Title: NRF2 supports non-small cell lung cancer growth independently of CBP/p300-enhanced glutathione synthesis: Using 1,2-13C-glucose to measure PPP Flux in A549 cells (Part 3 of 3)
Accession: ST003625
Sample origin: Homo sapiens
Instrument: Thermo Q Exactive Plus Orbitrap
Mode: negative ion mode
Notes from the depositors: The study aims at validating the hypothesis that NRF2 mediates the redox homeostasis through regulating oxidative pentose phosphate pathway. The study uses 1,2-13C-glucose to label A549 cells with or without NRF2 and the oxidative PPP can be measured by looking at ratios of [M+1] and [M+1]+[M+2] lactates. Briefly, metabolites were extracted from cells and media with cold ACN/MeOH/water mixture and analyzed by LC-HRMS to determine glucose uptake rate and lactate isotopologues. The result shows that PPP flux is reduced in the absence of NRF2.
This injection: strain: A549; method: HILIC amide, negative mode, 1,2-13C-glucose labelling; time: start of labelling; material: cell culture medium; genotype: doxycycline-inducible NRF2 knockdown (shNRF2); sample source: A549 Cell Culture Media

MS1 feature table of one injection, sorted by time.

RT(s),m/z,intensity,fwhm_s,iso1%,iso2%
98,148.969,8.6e4,3,-,-
98,240.036,7.9e4,5,-,-
98,606.851,8.3e4,7,-,-
99,177.040,8.3e4,13,-,-
99,116.933,1.8e5,6,-,-
99,158.988,1.0e5,6,-,-
99,117.018,8.6e4,6,-,-
99,116.923,9.7e4,3,-,-
99,71.013,1.6e5,4,-,-
99,327.087,1.0e5,10,-,-
100,135.970,1.1e6,12,-,-
100,114.027,7.2e5,3,-,-
100,172.021,2.3e5,7,-,-
100,237.951,8.8e4,2,-,-
101,99.924,1.9e5,9,-,-
101,60.019,2.0e5,2,-,-
101,60.031,1.5e5,3,-,-
101,113.023,1.1e5,18,-,-
101,61.019,1.6e5,3,-,-
101,116.923,1.1e5,5,-,-
102,203.026,1.3e5,4,-,-
102,214.144,1.3e5,6,-,-
102,87.007,3.3e5,10,-,-
102,147.976,8.5e4,5,-,-
103,119.016,1.2e6,7,-,-
103,127.000,9.3e5,2,-,-
103,89.014,2.8e5,8,-,-
103,217.020,2.2e5,14,-,-
103,174.996,1.6e5,7,-,-
103,270.074,1.1e5,5,-,-
103,101.023,7.1e5,6,-,-
103,215.023,6.0e5,16,-,-
103,249.101,5.4e5,5,-,-
103,179.046,3.6e5,16,-,-
103,89.023,2.9e5,18,-,-
103,71.013,1.8e5,16,-,-
103,66.017,1.5e5,13,-,-
103,239.068,1.3e5,15,-,-
103,263.984,1.3e5,7,-,-
103,278.972,9.6e4,14,-,-
103,248.843,3.4e5,1,-,-
103,116.968,1.2e5,3,-,-
103,248.998,1.4e5,4,-,-
104,72.016,1.1e5,5,-,-
104,248.944,9.6e4,6,-,-
104,114.027,8.3e5,5,-,-
104,130.991,6.7e5,16,-,-
104,279.160,2.2e5,8,-,-
104,92.024,1.1e5,26,-,-
104,241.108,9.1e4,5,-,-
104,248.848,5.5e5,2,-,-
104,88.011,3.2e5,16,-,-
104,116.933,2.1e5,5,-,-
104,146.907,1.3e5,2,-,-
104,401.078,1.2e5,3,-,-
104,116.923,1.0e5,2,-,-
104,119.975,9.5e4,8,-,-
105,128.034,1.3e5,5,-,-
105,265.148,1.2e5,6,-,-
105,176.038,8.7e4,5,-,-
105,132.037,4.5e5,16,-,-
105,225.052,9.0e4,7,-,-
106,249.101,5.4e5,2,-,-
106,192.066,4.7e5,7,-,-
106,90.026,1.3e5,15,-,-
106,136.025,8.0e4,5,-,-
106,248.994,1.4e5,9,-,-
106,253.217,1.0e5,10,-,-
106,257.054,3.2e5,10,-,-
106,150.048,2.4e5,16,-,-
107,381.882,7.1e5,38,-,-
107,249.097,3.9e5,2,-,-
107,82.029,1.8e5,8,-,-
107,248.847,5.5e5,3,-,-
107,107.035,1.5e5,2,-,-
107,120.056,7.9e4,1,-,-
108,114.027,7.7e5,8,-,-
108,116.933,2.0e5,3,-,-
108,131.034,7.9e4,5,-,-
108,119.016,1.2e6,4,-,-
108,249.100,5.5e5,4,-,-
108,230.034,1.6e5,11,-,-
109,140.985,4.4e5,43,-,-
109,220.995,8.0e4,3,-,-
109,248.948,9.1e4,5,-,-
110,116.923,1.2e5,6,-,-
110,211.097,8.9e4,8,-,-
110,127.000,1.0e6,8,-,-
110,87.007,1.7e5,15,-,-
110,310.902,1.2e5,14,-,-
110,248.998,8.8e4,6,-,-
110,287.984,8.8e4,2,-,-
110,125.899,8.5e4,2,-,-
111,116.024,1.4e5,25,-,-
111,171.873,1.3e5,11,-,-
111,116.933,1.9e5,2,-,-
111,118.932,1.7e5,26,-,-
111,119.016,1.3e6,2,-,-
111,248.846,5.4e5,3,-,-
111,233.924,8.5e4,14,-,-
111,135.970,1.0e6,3,-,-
111,86.032,1.3e5,15,-,-
112,242.043,2.1e5,12,-,-
112,116.923,9.4e4,2,-,-
112,249.002,8.4e4,5,-,-
112,261.134,1.2e5,7,-,-
112,116.933,1.9e5,2,-,-
112,62.003,1.2e5,3,-,-
113,127.000,1.0e6,2,-,-
113,178.050,1.4e5,7,-,-
113,249.100,5.1e5,4,-,-
113,85.028,1.6e5,21,-,-
113,159.102,1.1e5,7,-,-
114,99.924,2.1e5,4,-,-
114,129.990,9.2e4,2,-,-
114,238.135,2.6e5,6,-,-
114,106.040,1.9e5,17,-,-
114,115.920,1.9e5,36,-,-
114,142.974,1.5e5,30,-,-
114,248.846,5.3e5,6,-,-
114,100.932,3.6e5,31,-,-
114,273.883,2.4e5,18,-,-
114,201.905,1.3e5,3,-,-
114,274.881,1.0e5,4,-,-
114,137.891,8.6e4,6,-,-
115,99.044,1.1e5,5,-,-
115,114.933,1.0e6,26,-,-
115,272.883,9.2e5,49,-,-
115,132.899,1.5e5,4,-,-
115,95.979,9.3e4,4,-,-
115,290.894,8.0e4,18,-,-
115,99.924,2.4e5,2,-,-
115,248.998,1.2e5,3,-,-
115,339.200,1.1e5,4,-,-
115,264.945,9.0e4,3,-,-
115,94.029,8.8e4,2,-,-
115,121.028,1.3e6,6,9,-
115,101.034,1.3e5,9,-,-
115,156.944,1.2e5,10,-,-
115,216.853,9.5e4,4,-,-
115,144.922,9.4e4,7,-,-
116,127.000,8.8e5,2,-,-
116,211.170,8.5e4,2,-,-
117,116.933,2.3e5,3,-,-
117,137.023,8.5e4,5,-,-
117,119.016,1.2e6,4,-,-
118,132.922,3.1e5,32,-,-
118,66.017,1.6e5,11,-,-
118,249.100,5.1e5,3,-,-
118,116.968,1.2e5,3,-,-
118,248.948,8.2e4,2,-,-
118,116.923,1.1e5,7,-,-
118,116.933,2.3e5,3,-,-
119,135.970,1.0e6,3,-,-
119,116.971,1.1e5,4,-,-
119,351.221,1.3e5,16,-,-
119,130.991,7.0e5,14,-,-
119,383.881,6.1e5,38,-,-
119,258.046,1.5e5,7,-,-
119,166.017,9.2e4,5,-,-
119,135.970,9.6e5,7,-,-
119,248.846,5.3e5,3,-,-
119,390.847,2.0e5,27,-,-
119,268.094,1.0e5,5,-,-
119,606.851,8.3e4,5,-,-
119,121.013,7.9e4,3,-,-
120,339.904,2.2e5,63,-,-
120,171.065,1.3e5,6,-,-
120,237.951,1.0e5,5,-,-
120,116.924,8.3e4,3,-,-
121,249.099,4.9e5,2,-,-
121,116.933,2.1e5,6,-,-
121,137.009,1.2e5,11,-,-
121,136.025,9.1e4,6,-,-
121,200.129,8.7e4,6,-,-
122,98.023,6.1e5,14,-,-
122,117.055,1.9e5,6,-,-
122,174.933,1.0e5,14,-,-
122,248.948,9.6e4,4,-,-
122,112.946,7.9e4,3,-,-
122,127.000,9.5e5,6,4,-
122,248.846,5.1e5,3,-,-
122,146.907,1.3e5,2,-,-
122,379.252,1.2e5,6,-,-
122,248.998,1.0e5,3,-,-
123,130.991,7.5e5,3,-,-
123,109.039,1.5e5,6,-,-
123,337.236,8.7e4,4,-,-
123,156.990,9.2e5,114,7,-
123,392.846,1.8e5,37,-,-
123,116.923,9.7e4,5,-,-
123,136.891,1.3e6,1,-,-
123,286.912,3.1e5,2,-,-
123,294.982,9.3e4,5,-,-
123,132.899,5.1e5,1,-,-
123,167.877,4.1e5,17,-,-
123,116.970,9.9e4,5,-,-
123,169.874,8.2e4,6,-,-
124,114.935,4.2e5,9,-,-
124,169.877,3.6e5,4,-,-
